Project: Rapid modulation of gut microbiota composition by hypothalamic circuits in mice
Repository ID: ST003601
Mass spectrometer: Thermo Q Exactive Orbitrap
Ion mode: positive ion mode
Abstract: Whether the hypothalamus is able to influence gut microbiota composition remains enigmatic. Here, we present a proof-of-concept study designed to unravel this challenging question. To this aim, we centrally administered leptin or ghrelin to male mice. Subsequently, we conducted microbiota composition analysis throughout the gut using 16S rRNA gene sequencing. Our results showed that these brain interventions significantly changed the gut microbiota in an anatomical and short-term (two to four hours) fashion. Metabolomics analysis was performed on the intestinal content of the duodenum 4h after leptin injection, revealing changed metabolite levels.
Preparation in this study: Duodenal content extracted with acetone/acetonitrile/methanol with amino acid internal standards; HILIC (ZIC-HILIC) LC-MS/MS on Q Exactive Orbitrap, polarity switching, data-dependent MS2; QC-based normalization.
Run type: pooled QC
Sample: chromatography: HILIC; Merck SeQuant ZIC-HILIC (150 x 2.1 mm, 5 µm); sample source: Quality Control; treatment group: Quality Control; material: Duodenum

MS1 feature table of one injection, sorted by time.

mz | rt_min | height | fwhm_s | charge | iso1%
295.2266 | 19.92 | 3.8e4 | 45 | - | -
207.0876 | 19.92 | 3.6e4 | 38 | - | -
520.5087 | 19.98 | 4.3e5 | 311 | 1 | 40
122.0600 | 19.98 | 2.6e5 | 475 | - | -
113.0841 | 19.98 | 1.2e5 | 16 | - | -
136.0870 | 19.98 | 1.1e5 | 16 | - | -
134.0696 | 19.98 | 7.5e4 | 26 | - | -
376.3411 | 19.98 | 5.9e4 | 257 | - | -
212.1393 | 19.98 | 4.7e4 | 318 | - | -
183.0877 | 19.98 | 3.9e4 | 122 | - | -
174.1125 | 19.98 | 3.5e4 | 51 | - | -
172.0968 | 19.98 | 3.4e4 | 38 | - | -
148.9934 | 20.03 | 2.9e5 | 99 | - | -
123.9408 | 20.03 | 2.3e5 | 99 | - | -
151.0964 | 20.03 | 1.8e5 | 491 | - | -
610.5403 | 20.03 | 1.7e5 | 253 | - | -
83.0400 | 20.03 | 1.5e5 | 22 | - | -
121.9744 | 20.03 | 7.4e4 | 61 | - | -
388.3053 | 20.03 | 6.3e4 | 83 | - | -
228.1705 | 20.03 | 5.9e4 | 299 | - | -
658.5394 | 20.03 | 5.7e4 | 356 | - | -
420.3103 | 20.03 | 5.4e4 | 263 | - | -
145.0971 | 20.03 | 4.8e4 | 234 | - | -
140.1069 | 20.03 | 4.4e4 | 99 | - | -
349.2926 | 20.03 | 4.4e4 | 19 | - | -
196.1080 | 20.03 | 4.1e4 | 38 | - | -
214.2528 | 20.03 | 4.0e4 | 122 | - | -
185.1284 | 20.03 | 3.8e4 | 196 | - | -
180.1131 | 20.03 | 3.5e4 | 26 | - | -
186.0761 | 20.03 | 3.5e4 | 26 | - | -
62.0603 | 20.08 | 1.5e6 | 119 | 1 | 3
188.1758 | 20.08 | 1.2e6 | 16 | 1 | 10
76.0757 | 20.08 | 4.3e5 | 735 | - | -
634.5403 | 20.08 | 2.4e5 | 405 | 1 | 47
89.0709 | 20.08 | 2.0e5 | 715 | - | -
103.1230 | 20.08 | 1.9e5 | 13 | - | -
131.1179 | 20.08 | 1.6e5 | 767 | - | -
638.5717 | 20.08 | 1.4e5 | 459 | - | -
662.5718 | 20.08 | 1.1e5 | 221 | - | -
396.3105 | 20.08 | 9.2e4 | 253 | - | -
143.1179 | 20.08 | 7.5e4 | 341 | - | -
307.2822 | 20.08 | 6.9e4 | 125 | - | -
118.0661 | 20.08 | 6.4e4 | 71 | - | -
82.9449 | 20.08 | 5.9e4 | 74 | - | -
118.0818 | 20.08 | 5.9e4 | 112 | - | -
121.0720 | 20.08 | 5.0e4 | 48 | - | -
170.1175 | 20.08 | 4.8e4 | 440 | - | -
506.4927 | 20.08 | 4.7e4 | 160 | - | -
211.1076 | 20.08 | 3.8e4 | 395 | - | -
81.0337 | 20.08 | 3.8e4 | 51 | - | -
132.0614 | 20.08 | 3.7e4 | 42 | - | -
227.9256 | 20.08 | 3.6e4 | 64 | - | -
96.9218 | 20.08 | 3.4e4 | 51 | - | -
114.0997 | 20.14 | 8.2e4 | 51 | - | -
190.1074 | 20.14 | 4.9e4 | 167 | - | -
244.2018 | 20.14 | 4.2e4 | 170 | - | -
239.1489 | 20.14 | 3.5e4 | 51 | - | -
75.0634 | 20.24 | 3.9e4 | 363 | - | -
198.1237 | 20.24 | 3.6e4 | 45 | - | -
181.9882 | 20.30 | 1.0e5 | 29 | - | -
159.1492 | 20.35 | 2.3e5 | 16 | - | -
208.0393 | 20.46 | 4.2e5 | 42 | - | -
193.9737 | 20.46 | 2.4e5 | 45 | - | -
142.0974 | 20.46 | 1.2e5 | 22 | - | -
139.0179 | 20.46 | 7.0e4 | 48 | - | -
220.9344 | 20.46 | 6.3e4 | 55 | - | -
296.9705 | 20.46 | 5.4e4 | 29 | - | -
203.0087 | 20.46 | 4.8e4 | 48 | - | -
216.1706 | 20.46 | 3.8e4 | 116 | - | -
224.9714 | 20.46 | 3.4e4 | 19 | - | -
102.0339 | 20.51 | 1.9e5 | 39 | - | -
186.0186 | 20.51 | 1.3e5 | 42 | - | -
181.0284 | 20.56 | 6.3e5 | 42 | 1 | 7
125.9859 | 20.56 | 2.5e5 | 42 | - | -
122.5471 | 20.56 | 1.4e5 | 36 | - | -
129.1386 | 20.56 | 1.3e5 | 19 | - | -
171.0056 | 20.56 | 6.6e4 | 48 | - | -
141.0481 | 20.56 | 6.2e4 | 289 | - | -
186.0074 | 20.56 | 6.0e4 | 48 | - | -
313.9606 | 20.56 | 5.0e4 | 29 | - | -
75.0571 | 20.56 | 4.1e4 | 58 | - | -
184.0029 | 20.62 | 2.9e5 | 48 | - | -
140.0015 | 20.62 | 7.4e4 | 36 | - | -
164.1070 | 20.62 | 6.0e4 | 408 | - | -
312.9428 | 20.62 | 4.7e4 | 42 | - | -
244.0353 | 20.62 | 4.0e4 | 32 | - | -
104.1070 | 20.67 | 8.4e5 | 112 | 1 | 6
225.0294 | 20.67 | 3.2e5 | 55 | - | -
69.0449 | 20.67 | 1.7e5 | 585 | - | -
227.0339 | 20.67 | 1.0e5 | 42 | - | -
210.9637 | 20.67 | 9.5e4 | 55 | - | -
230.1861 | 20.67 | 8.4e4 | 423 | - | -
214.1185 | 20.67 | 5.9e4 | 193 | - | -
207.9894 | 20.67 | 5.5e4 | 48 | - | -
213.0182 | 20.67 | 4.4e4 | 32 | - | -
331.2830 | 20.67 | 4.4e4 | 257 | - | -
150.1125 | 20.67 | 4.2e4 | 469 | - | -
222.0549 | 20.67 | 3.9e4 | 26 | - | -
219.1127 | 20.67 | 3.7e4 | 45 | - | -
104.0706 | 20.73 | 1.2e6 | 514 | - | -
114.0625 | 20.73 | 2.1e5 | 148 | - | -
83.0811 | 20.73 | 1.1e5 | 10 | - | -
268.9803 | 20.73 | 8.4e4 | 58 | - | -
125.1074 | 20.73 | 7.7e4 | 411 | - | -
114.0995 | 20.73 | 7.4e4 | 22 | - | -
114.0344 | 20.73 | 6.9e4 | 39 | - | -
92.0592 | 20.73 | 3.9e4 | 55 | - | -
183.9449 | 20.73 | 3.7e4 | 32 | - | -
83.0406 | 20.78 | 1.2e5 | 42 | - | -
155.0927 | 20.78 | 9.2e4 | 23 | - | -
123.0997 | 20.78 | 6.7e4 | 189 | - | -
200.1393 | 20.78 | 6.1e4 | 466 | - | -
251.9902 | 20.78 | 4.6e4 | 48 | - | -
121.0841 | 20.78 | 4.2e4 | 183 | - | -
377.2991 | 20.78 | 4.0e4 | 26 | - | -
91.0883 | 20.84 | 4.6e4 | 370 | - | -
304.2631 | 20.84 | 4.1e4 | 277 | - | -
156.0655 | 20.84 | 3.9e4 | 116 | - | -
168.1131 | 20.94 | 4.3e4 | 331 | - | -
355.2834 | 20.94 | 4.1e4 | 103 | - | -
159.1240 | 20.94 | 3.5e4 | 48 | - | -
169.1335 | 21.05 | 4.1e4 | 338 | - | -
256.2632 | 21.05 | 3.9e4 | 141 | - | -
61.0844 | 21.10 | 3.4e4 | 64 | - | -
137.0458 | 21.32 | 1.7e6 | 32 | - | -
196.1080 | 21.32 | 3.7e4 | 408 | - | -
114.0736 | 21.37 | 4.2e4 | 61 | - | -
83.0406 | 21.48 | 1.3e5 | 19 | - | -
130.0651 | 21.64 | 3.5e4 | 61 | - | -
114.0738 | 21.69 | 4.4e4 | 48 | - | -
164.0918 | 21.69 | 3.8e4 | 71 | - | -
79.9898 | 21.74 | 5.9e5 | 215 | - | -
110.0600 | 21.74 | 1.3e5 | 366 | - | -
111.0896 | 21.74 | 9.8e4 | 19 | - | -
222.1123 | 21.74 | 4.0e4 | 90 | - | -
216.1343 | 21.79 | 3.6e4 | 22 | - | -
107.0604 | 21.79 | 3.4e4 | 135 | - | -
198.1237 | 21.85 | 4.5e4 | 450 | - | -
223.9616 | 21.90 | 3.5e4 | 61 | - | -
322.2737 | 21.90 | 3.5e4 | 434 | - | -
88.0757 | 21.96 | 9.9e5 | 642 | - | -
209.9459 | 21.96 | 1.2e5 | 379 | - | -
154.9901 | 21.96 | 5.9e4 | 408 | - | -
158.1540 | 21.96 | 4.0e4 | 122 | - | -
195.1129 | 21.96 | 3.9e4 | 48 | - | -
174.1277 | 21.96 | 3.8e4 | 93 | - | -
174.9533 | 21.96 | 3.7e4 | 97 | - | -
214.2528 | 21.96 | 3.6e4 | 77 | - | -
114.0629 | 22.01 | 1.6e5 | 74 | - | -
325.2928 | 22.01 | 6.1e4 | 540 | - | -
240.9435 | 22.01 | 3.5e4 | 32 | - | -
137.0458 | 22.06 | 1.8e6 | 71 | - | -
144.9822 | 22.06 | 1.2e6 | 237 | - | -
197.0008 | 22.06 | 3.9e5 | 633 | 1 | 7
75.0998 | 22.06 | 1.1e5 | 601 | - | -
231.1702 | 22.12 | 3.4e4 | 77 | - | -
114.0344 | 22.17 | 4.5e4 | 35 | - | -
137.1073 | 22.17 | 4.4e4 | 312 | - | -
83.0811 | 22.22 | 1.1e5 | 42 | - | -
354.2789 | 22.22 | 3.4e4 | 26 | - | -
174.1349 | 22.33 | 7.4e4 | 19 | - | -
144.9821 | 22.49 | 1.1e6 | 23 | - | -
90.0942 | 22.49 | 7.3e4 | 68 | - | -
161.1284 | 22.49 | 4.1e4 | 90 | - | -
166.0723 | 22.55 | 3.4e4 | 32 | - | -
144.9821 | 22.76 | 1.1e6 | 13 | - | -
90.9766 | 22.82 | 1.3e5 | 312 | - | -
218.9809 | 22.82 | 3.5e4 | 81 | - | -
239.6420 | 22.92 | 7.9e4 | 19 | - | -
173.0434 | 22.92 | 4.2e4 | 276 | - | -
132.1070 | 22.92 | 3.6e4 | 36 | - | -
154.0611 | 22.92 | 3.4e4 | 109 | - | -
158.9640 | 22.98 | 5.9e4 | 283 | - | -
142.1168 | 22.98 | 4.8e4 | 276 | - | -
240.9435 | 22.98 | 4.0e4 | 84 | - | -
226.1548 | 22.98 | 3.7e4 | 222 | - | -
142.0611 | 22.98 | 3.7e4 | 45 | - | -
330.3271 | 22.98 | 3.6e4 | 260 | - | -
354.2786 | 22.98 | 3.6e4 | 26 | - | -
173.1284 | 22.98 | 3.4e4 | 97 | - | -
238.0991 | 23.03 | 6.0e4 | 472 | - | -
150.0914 | 23.03 | 3.9e4 | 482 | - | -
283.1034 | 23.03 | 3.9e4 | 45 | - | -
355.2833 | 23.03 | 3.4e4 | 77 | - | -
144.9821 | 23.08 | 1.2e6 | 26 | - | -
114.0740 | 23.08 | 3.9e4 | 19 | - | -
140.1069 | 23.08 | 3.8e4 | 305 | - | -
506.4926 | 23.08 | 3.6e4 | 55 | - | -
142.9480 | 23.19 | 9.4e4 | 344 | - | -
227.9254 | 23.19 | 4.6e4 | 61 | - | -
118.0660 | 23.19 | 4.5e4 | 135 | - | -
177.0770 | 23.19 | 4.0e4 | 141 | - | -
194.0924 | 23.19 | 3.4e4 | 74 | - | -
137.0458 | 23.24 | 1.6e6 | 71 | - | -
168.1230 | 23.24 | 1.5e5 | 712 | - | -
114.0623 | 23.24 | 1.3e5 | 51 | - | -
277.9217 | 23.24 | 8.1e4 | 64 | - | -
286.6917 | 23.24 | 7.6e4 | 32 | - | -
183.0877 | 23.24 | 4.2e4 | 353 | - | -
293.8955 | 23.24 | 4.2e4 | 80 | - | -
